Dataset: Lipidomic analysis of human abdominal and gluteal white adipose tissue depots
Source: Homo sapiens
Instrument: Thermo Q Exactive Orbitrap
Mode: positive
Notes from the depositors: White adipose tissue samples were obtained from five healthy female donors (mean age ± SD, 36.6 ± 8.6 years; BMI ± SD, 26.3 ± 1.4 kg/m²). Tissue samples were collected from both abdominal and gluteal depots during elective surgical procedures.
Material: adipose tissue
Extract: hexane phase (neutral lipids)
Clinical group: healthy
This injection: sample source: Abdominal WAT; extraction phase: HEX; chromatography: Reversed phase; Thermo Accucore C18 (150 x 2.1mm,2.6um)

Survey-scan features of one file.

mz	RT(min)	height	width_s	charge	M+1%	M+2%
906.6428	17.58	2.7e5	32	1	66	-
879.6208	17.58	2.6e5	24	-	-	-
578.5230	17.58	2.3e5	53	-	-	-
916.6711	17.58	2.0e5	11	-	-	-
599.5037	17.58	1.6e5	16	-	-	-
854.7238	17.63	1.6e6	48	1	62	-
828.7066	17.63	1.5e6	45	1	60	-
774.6619	17.63	1.5e6	13	1	57	-
863.6914	17.63	1.0e6	11	1	63	29
909.7512	17.63	1.0e6	16	-	-	-
816.6440	17.63	8.0e5	26	1	59	-
517.4288	17.63	5.0e5	50	-	-	-
816.6051	17.63	4.6e5	19	-	-	-
447.2788	17.63	3.5e5	216	-	-	-
901.6488	17.63	3.4e5	11	-	-	-
847.7479	17.63	3.2e5	51	-	-	-
354.2853	17.63	2.7e5	560	-	-	-
816.5811	17.63	2.5e5	21	-	-	-
833.6623	17.63	2.3e5	32	-	-	-
372.3193	17.63	1.9e5	45	-	-	-
833.7027	17.63	1.5e5	32	-	-	-
268.2119	17.63	1.3e5	16	-	-	-
835.7208	17.67	8.3e5	40	-	-	-
888.6529	17.67	4.5e5	16	-	-	-
859.6788	17.67	3.6e5	45	1	57	-
618.3490	17.67	2.5e5	150	-	-	-
773.6667	17.67	2.4e5	11	-	-	-
957.6375	17.67	2.1e5	18	-	-	-
634.8766	17.67	1.9e5	43	-	-	-
880.6274	17.71	3.8e5	34	-	-	-
853.7680	17.71	2.0e5	67	-	-	-
822.7524	17.71	1.7e5	126	-	-	-
839.6739	17.71	1.3e5	16	-	-	-
326.3784	17.76	1.1e6	766	-	-	-
873.7607	17.76	2.6e5	27	-	-	-
940.6890	17.76	2.1e5	27	-	-	-
729.5201	17.76	1.7e5	166	-	-	-
860.7330	17.80	1.4e6	32	1	56	-
878.7800	17.80	1.3e6	51	1	60	-
913.7660	17.80	5.9e5	29	-	-	-
942.8102	17.80	5.3e5	72	-	-	-
774.7319	17.80	3.3e5	13	-	-	-
842.6152	17.80	3.0e5	32	1	52	-
932.6560	17.80	2.8e5	21	-	-	-
842.8310	17.80	2.8e5	19	-	-	-
531.4087	17.80	1.5e5	19	-	-	-
861.6384	17.85	1.0e6	11	1	55	-
913.6685	17.85	5.3e5	16	1	68	-
556.8600	17.85	2.4e5	48	-	-	-
957.6691	17.85	1.8e5	21	-	-	-
527.4353	17.85	1.6e5	43	-	-	-
583.8794	17.85	1.6e5	24	-	-	-
257.1900	17.85	1.5e5	37	-	-	-
942.7559	17.89	5.1e5	13	1	52	-
549.4156	17.89	2.0e5	45	-	-	-
355.2841	17.89	1.9e5	45	-	-	-
920.3121	17.89	1.3e5	16	-	-	-
944.8261	17.93	1.4e6	37	1	49	-
773.6059	17.93	1.2e6	16	1	48	18
967.6984	17.93	4.9e5	27	1	72	-
291.2532	17.93	2.1e5	322	-	-	-
256.9623	17.93	1.6e5	24	-	-	-
507.4415	17.93	1.6e5	11	-	-	-
674.4109	17.93	1.3e5	29	-	-	-
273.2620	17.93	1.1e5	21	-	-	-
949.7257	17.98	1.5e6	21	1	68	-
825.6382	17.98	1.0e6	19	1	50	22
313.1437	17.98	8.3e5	464	-	-	-
939.7407	17.98	8.0e5	21	1	53	-
965.6997	17.98	4.1e5	16	1	71	-
948.8533	17.98	2.7e5	40	1	67	-
335.1254	17.98	2.6e5	43	-	-	-
973.8042	17.98	2.6e5	19	-	-	-
874.7468	17.98	2.1e5	19	-	-	-
481.4257	17.98	2.1e5	24	-	-	-
966.8117	17.98	2.0e5	21	-	-	-
647.4587	17.98	1.9e5	40	-	-	-
702.8640	17.98	1.8e5	45	-	-	-
385.1785	17.98	1.4e5	24	-	-	-
420.3193	17.98	1.3e5	29	-	-	-
251.0002	17.98	1.3e5	43	-	-	-
280.1627	17.98	1.3e5	24	-	-	-
799.6237	18.02	1.2e6	24	1	69	23
413.2666	18.02	1.1e6	32	1	29	-
747.5905	18.02	7.1e5	13	1	41	-
776.7510	18.02	6.3e5	13	1	62	-
885.6936	18.02	4.3e5	19	1	51	-
566.8891	18.02	4.0e5	45	-	-	-
488.8729	18.02	2.3e5	43	-	-	-
299.1104	18.02	1.8e5	27	-	-	-
936.8234	18.02	1.7e5	16	-	-	-
975.7404	18.02	1.5e5	16	-	-	-
422.8825	18.02	1.4e5	29	-	-	-
571.4301	18.02	1.3e5	27	-	-	-
332.3314	18.07	2.7e5	501	-	-	-
994.7828	18.07	2.2e5	16	-	-	-
624.8478	18.07	1.8e5	37	-	-	-
279.2322	18.07	1.8e5	483	-	-	-
515.8919	18.07	1.8e5	43	-	-	-
439.1503	18.07	1.7e5	19	-	-	-
692.8343	18.07	1.3e5	24	-	-	-
861.6946	18.11	1.6e6	24	1	58	10
886.7474	18.11	1.4e6	43	1	57	-
913.7244	18.11	9.9e5	16	1	59	-
279.1594	18.11	8.8e5	451	-	-	-
858.7177	18.11	6.5e5	13	-	-	-
859.7221	18.11	5.9e5	13	-	-	-
971.7905	18.11	5.0e5	24	-	-	-
436.3427	18.11	3.7e5	37	-	-	-
877.6682	18.11	3.3e5	13	-	-	-
379.9167	18.11	2.5e5	35	-	-	-
869.8318	18.11	2.3e5	16	-	-	-
958.6746	18.11	1.7e5	24	-	-	-
275.2581	18.11	1.3e5	21	-	-	-
399.1783	18.11	1.1e5	19	-	-	-
923.7104	18.16	1.6e6	11	1	69	-
910.7474	18.16	9.0e5	19	1	69	-
941.6947	18.16	6.8e5	24	1	65	-
939.6864	18.16	5.1e5	11	-	-	-
953.7446	18.16	4.0e5	19	1	54	-
269.2111	18.16	2.3e5	798	-	-	-
887.7097	18.20	1.0e6	13	1	53	-
968.7696	18.20	7.5e5	11	-	-	-
802.7662	18.20	5.5e5	11	1	46	-
851.6544	18.20	5.2e5	29	1	65	-
868.6520	18.20	4.0e5	21	-	-	-
885.7750	18.20	2.9e5	16	-	-	-
314.1470	18.20	2.1e5	35	-	-	-
884.7321	18.25	9.1e5	11	1	80	-
951.7395	18.25	5.7e5	16	-	-	-
868.6706	18.25	4.3e5	13	-	-	-
1069.3521	18.29	1.6e6	11	1	90	50
1068.3492	18.29	1.4e6	11	-	-	-
932.7688	18.29	4.2e5	16	1	90	-
908.8254	18.29	3.1e5	27	-	-	-
396.3671	18.29	2.3e5	137	-	-	-
379.2521	18.29	1.5e5	24	-	-	-
932.8296	18.33	1.5e6	13	1	58	-
603.5332	18.33	6.9e5	13	-	-	-
855.6223	18.33	6.6e5	11	1	53	-
906.7555	18.38	1.5e6	13	1	59	-
801.6948	18.42	1.3e6	18	1	72	-
819.4814	18.42	7.0e5	13	-	-	-
881.6337	18.42	6.6e5	18	-	-	-
772.6831	18.42	2.2e5	18	-	-	-
577.5182	18.47	1.5e6	13	1	42	-
749.6647	18.47	1.4e6	16	-	-	-
340.3573	18.47	2.7e5	32	-	-	-
573.4871	18.51	1.4e6	16	1	47	-
971.7898	18.51	1.2e6	13	-	-	-
819.5997	18.51	7.1e5	18	-	-	-
818.8722	18.51	6.8e5	18	-	-	-
545.4575	18.55	9.7e5	26	1	37	-
792.8488	18.55	7.1e5	24	-	-	-
761.6030	18.60	1.2e6	13	-	-	-
970.7855	18.60	1.2e6	24	-	-	-
810.7184	18.60	6.2e5	13	-	-	-
846.8291	18.64	6.8e5	13	-	-	-
263.2370	18.64	3.4e5	18	-	-	-
828.7084	18.68	1.3e6	18	1	68	-
588.5562	18.68	1.3e6	10	-	-	-
599.5030	18.68	1.1e6	18	1	41	-
604.5804	18.68	1.1e6	13	-	-	-
860.7312	18.68	7.5e5	13	-	-	-
305.3034	18.68	4.1e5	63	-	-	-
399.2508	18.68	2.7e5	36	-	-	-
845.8096	18.73	1.5e6	29	-	-	-
844.6311	18.73	1.4e6	39	-	-	-
926.8103	18.77	1.3e6	23	-	-	-
827.7089	18.77	1.1e6	29	-	-	-
852.7016	18.77	9.5e5	34	-	-	-
879.7442	18.77	8.5e5	26	-	-	-
474.3070	18.77	4.4e5	81	-	-	-
468.3901	18.77	3.4e5	42	-	-	-
901.7799	18.81	8.2e5	16	-	-	-
482.4059	18.81	6.7e5	47	1	29	-
917.8007	18.81	6.2e5	26	-	-	-
553.4151	18.81	2.3e5	21	-	-	-
565.5678	18.86	3.9e5	44	-	-	-
600.4700	18.86	2.1e5	23	-	-	-
597.4871	18.90	6.1e5	16	-	-	-
725.6871	18.90	4.9e5	13	-	-	-
802.7646	18.90	4.5e5	16	-	-	-
853.7306	18.94	1.4e6	34	-	-	-
933.6719	18.94	5.6e5	21	1	87	-
419.2469	18.94	4.6e5	58	-	-	-
776.7131	18.94	3.4e5	31	-	-	-
556.4435	18.94	3.4e5	26	-	-	-
297.2425	18.94	1.9e5	23	-	-	-
941.7031	18.99	7.6e5	13	-	-	-
724.6849	18.99	4.3e5	26	-	-	-
424.3637	18.99	3.9e5	42	-	-	-
801.6415	19.03	1.0e6	13	1	61	-
776.7517	19.03	6.2e5	10	-	-	-
535.4725	19.03	5.4e5	23	-	-	-
750.6970	19.03	5.4e5	34	-	-	-
507.4415	19.03	5.2e5	23	-	-	-
481.4252	19.03	4.9e5	34	-	-	-
698.6644	19.03	4.6e5	10	-	-	-
598.4923	19.03	1.8e5	13	-	-	-
344.2279	19.03	1.8e5	29	-	-	-
853.6676	19.07	1.2e6	26	1	80	23
681.4851	19.07	3.1e5	18	-	-	-
309.2272	19.07	2.1e5	18	-	-	-
342.3729	19.07	1.8e5	13	-	-	-
827.6552	19.12	1.3e6	16	1	74	-
901.7950	19.12	8.8e5	29	-	-	-
947.8444	19.12	6.9e5	60	-	-	-
927.7999	19.12	6.9e5	18	-	-	-
561.4877	19.12	4.2e5	26	-	-	-
408.3686	19.12	2.8e5	13	-	-	-
879.6824	19.16	1.1e6	18	1	74	-
452.3224	19.16	8.6e5	584	-	-	-
509.4573	19.16	8.2e5	13	1	28	-
905.6966	19.16	6.7e5	16	1	68	-
913.8075	19.16	5.5e5	21	-	-	-
383.2039	19.16	5.0e5	36	-	-	-
327.0081	19.16	4.9e5	44	-	-	-
775.6243	19.16	4.8e5	10	-	-	-
430.9140	19.16	3.7e5	26	-	-	-
362.9264	19.16	3.1e5	16	-	-	-
313.2735	19.16	3.0e5	31	-	-	-
778.7673	19.20	1.2e6	10	-	-	-
998.8139	19.20	6.8e5	10	-	-	-
937.8019	19.20	5.9e5	29	-	-	-
996.7346	19.20	4.4e5	13	-	-	-
940.7974	19.20	4.3e5	13	-	-	-
413.2669	19.20	2.7e5	26	-	-	-
273.1674	19.20	2.7e5	34	-	-	-
357.1472	19.20	2.6e5	16	-	-	-
418.2439	19.25	1.2e6	290	-	-	-
304.3001	19.25	1.1e6	567	-	-	-
368.4253	19.25	3.9e5	34	-	-	-
291.2530	19.25	2.9e5	21	-	-	-
420.3321	19.29	3.8e5	50	-	-	-
300.2897	19.29	3.0e5	36	-	-	-
496.4223	19.38	3.3e5	21	-	-	-
804.7183	19.42	1.5e6	13	-	-	-
945.7147	19.42	1.3e6	21	-	-	-
815.6530	19.60	1.4e6	18	-	-	-
574.4921	19.60	1.3e6	31	-	-	-
508.3854	19.69	7.7e5	44	-	-	-
873.6072	19.73	1.2e6	18	-	-	-
953.7568	19.77	1.2e6	16	-	-	-
551.5044	19.77	1.1e6	10	-	-	-
975.8154	19.77	1.0e6	29	-	-	-
394.3536	19.77	4.4e5	13	-	-	-
917.7985	19.95	8.9e5	21	-	-	-
788.6830	19.99	9.8e5	13	-	-	-
855.6857	20.03	1.5e6	21	1	59	-
835.6767	20.03	1.3e6	21	-	-	-
868.6860	20.03	7.8e5	21	-	-	-
766.6944	20.03	6.1e5	18	-	-	-
284.3317	20.03	3.7e5	26	-	-	-
424.3636	20.03	3.5e5	16	-	-	-
327.3816	20.03	3.1e5	26	-	-	-
305.3037	20.03	2.4e5	24	-	-	-
535.4727	20.08	1.4e6	21	1	44	-
804.7435	20.08	1.2e6	29	1	47	-
561.4892	20.08	9.8e5	31	1	54	-
907.7003	20.08	8.6e5	18	1	60	-
818.7261	20.08	7.8e5	37	1	79	-
596.4382	20.08	6.5e5	37	-	-	-
602.5233	20.08	5.9e5	18	-	-	-
614.4834	20.08	4.4e5	18	-	-	-
423.1992	20.08	3.9e5	16	-	-	-
861.7043	20.12	1.5e6	10	-	-	-
509.4570	20.12	1.4e6	21	1	46	-
861.6627	20.12	6.9e5	10	-	-	-
482.4059	20.12	6.4e5	26	-	-	-
371.3159	20.12	3.5e5	13	-	-	-
829.6665	20.16	1.5e6	13	1	57	-
933.7137	20.16	1.5e6	13	-	-	-
726.6986	20.16	1.5e6	10	-	-	-
917.7580	20.16	8.4e5	10	1	74	-
942.8132	20.16	6.8e5	18	-	-	-
272.2590	20.16	5.0e5	26	-	-	-
313.1438	20.16	3.9e5	21	-	-	-
906.7925	20.21	9.5e5	21	-	-	-
464.3590	20.21	4.8e5	47	-	-	-
907.7807	20.21	4.6e5	13	-	-	-
251.0471	20.21	4.0e5	16	-	-	-
589.5200	20.21	2.5e5	13	-	-	-
537.4883	20.25	1.5e6	13	-	-	-
663.4540	20.25	9.8e5	8	-	-	-
997.7432	20.25	9.7e5	13	-	-	-
830.7585	20.25	9.1e5	18	-	-	-
394.3533	20.30	4.1e5	16	-	-	-
855.7662	20.34	1.6e6	10	-	-	-
684.4922	20.38	5.0e5	18	-	-	-
339.2898	20.51	4.2e5	29	-	-	-
831.7432	20.56	1.5e6	13	-	-	-
551.4960	20.56	8.1e5	16	-	-	-
843.6868	20.69	1.2e6	10	-	-	-
263.2376	20.77	4.8e5	24	-	-	-
831.7624	20.82	1.0e6	24	-	-	-
939.8205	20.86	1.4e6	31	-	-	-
848.6384	20.86	1.3e6	13	-	-	-
900.6824	20.86	1.0e6	24	-	-	-
958.7919	20.91	8.0e5	24	-	-	-
663.4542	20.91	7.5e5	31	-	-	-
552.4113	20.91	5.5e5	26	-	-	-
921.7263	20.95	1.1e6	21	-	-	-
817.6700	20.95	1.0e6	16	-	-	-
495.4411	20.95	8.1e5	16	-	-	-
768.7069	20.99	5.3e5	16	-	-	-
272.2586	21.04	6.2e5	34	-	-	-
845.7615	21.08	1.1e6	10	-	-	-
864.7057	21.08	1.0e6	13	-	-	-
919.7712	21.08	1.0e6	16	1	86	-
418.2437	21.08	9.9e5	31	-	-	-
947.7349	21.08	9.5e5	24	-	-	-
438.3796	21.08	4.8e5	26	-	-	-
884.8061	21.12	1.6e6	18	1	63	-
847.7580	21.12	1.2e6	29	-	-	-
535.5090	21.12	1.0e6	13	-	-	-
976.8329	21.12	5.9e5	10	-	-	-
464.3588	21.12	4.8e5	18	-	-	-
371.3159	21.12	3.4e5	13	-	-	-
378.2487	21.12	3.2e5	16	-	-	-
830.7600	21.17	1.4e6	34	-	-	-
934.8215	21.17	1.4e6	13	-	-	-
957.7865	21.17	1.0e6	26	-	-	-
452.3223	21.17	7.3e5	29	-	-	-
818.7608	21.17	7.3e5	10	-	-	-
251.1855	21.21	7.8e5	39	-	-	-
591.5350	21.21	7.5e5	13	-	-	-
516.4268	21.21	7.0e5	29	-	-	-
844.7752	21.25	1.5e6	16	-	-	-
509.4937	21.25	9.4e5	10	-	-	-
526.4320	21.25	4.4e5	24	-	-	-
312.3628	21.30	6.4e5	102	-	-	-
488.3950	21.30	3.4e5	26	-	-	-
875.9701	21.56	1.4e6	13	-	-	-
877.9686	21.61	1.3e6	13	-	-	-
339.2897	21.65	6.2e5	116	-	-	-
605.5498	21.78	1.5e6	13	-	-	-
851.6061	21.78	1.1e6	13	3	88	-
851.9947	21.78	6.6e5	21	-	-	-
851.9234	21.83	1.3e6	13	-	-	-
834.7608	21.83	1.3e6	10	-	-	-
849.9933	21.87	9.9e5	26	-	-	-
640.4644	21.91	4.3e5	42	-	-	-
884.7664	21.96	1.0e6	18	-	-	-
949.7444	21.96	8.6e5	24	-	-	-
934.7913	21.96	5.5e5	24	-	-	-
596.4378	21.96	5.2e5	137	-	-	-
899.7348	21.96	4.0e5	26	-	-	-
793.7085	21.96	3.0e5	21	-	-	-
924.7392	22.00	7.5e5	34	-	-	-
508.3852	22.00	4.8e5	227	-	-	-
825.6700	22.04	1.1e6	10	-	-	-
978.8487	22.04	8.1e5	16	1	68	-
313.2740	22.04	6.6e5	76	-	-	-
817.7659	22.04	6.3e5	18	1	75	-
825.9012	22.04	6.2e5	10	-	-	-
1006.8806	22.04	4.7e5	21	-	-	-
768.7080	22.04	2.3e5	16	-	-	-
617.5512	22.09	4.3e5	26	-	-	-
305.3032	22.09	3.0e5	31	-	-	-
940.8323	22.13	9.5e5	31	1	83	-
867.7447	22.13	9.2e5	16	-	-	-
873.7746	22.13	8.3e5	50	-	-	-
959.8035	22.13	7.8e5	13	1	83	-
898.8221	22.13	7.1e5	10	-	-	-
482.4059	22.13	4.9e5	89	-	-	-
610.5415	22.13	3.7e5	34	-	-	-
911.7484	22.17	1.5e6	13	1	75	-
823.7585	22.17	1.5e6	52	-	-	-
535.5092	22.17	1.4e6	24	1	33	-
820.7390	22.17	1.1e6	60	-	-	-
923.7332	22.17	9.8e5	24	-	-	-
868.7458	22.17	8.4e5	16	-	-	-
843.7796	22.17	5.3e5	16	-	-	-
561.5253	22.17	4.9e5	26	-	-	-
589.5199	22.17	4.2e5	13	-	-	-
447.2788	22.17	3.9e5	37	-	-	-
614.4839	22.17	3.7e5	26	-	-	-
420.3325	22.17	2.9e5	31	-	-	-
509.4935	22.22	1.5e6	13	1	38	-
791.7510	22.22	1.5e6	16	1	66	-
846.7550	22.22	1.0e6	31	1	64	-
968.8635	22.22	8.4e5	26	1	80	-
840.7550	22.22	6.7e5	29	-	-	-
797.7435	22.22	6.6e5	47	-	-	-
638.5720	22.22	6.4e5	13	-	-	-
327.0781	22.22	4.3e5	34	-	-	-
313.1436	22.22	4.0e5	24	-	-	-
537.4887	22.22	3.8e5	13	-	-	-
684.2025	22.22	3.8e5	26	-	-	-
297.2428	22.22	3.0e5	16	-	-	-
408.3690	22.22	2.8e5	26	-	-	-
872.8081	22.26	1.2e6	16	1	56	-
933.7882	22.26	1.1e6	26	-	-	-
794.7618	22.26	6.1e5	16	-	-	-
279.1594	22.26	4.6e5	31	-	-	-
251.0469	22.26	3.7e5	26	-	-	-
327.0085	22.26	3.5e5	24	-	-	-
300.2901	22.26	3.0e5	21	-	-	-
584.5246	22.26	2.6e5	26	-	-	-
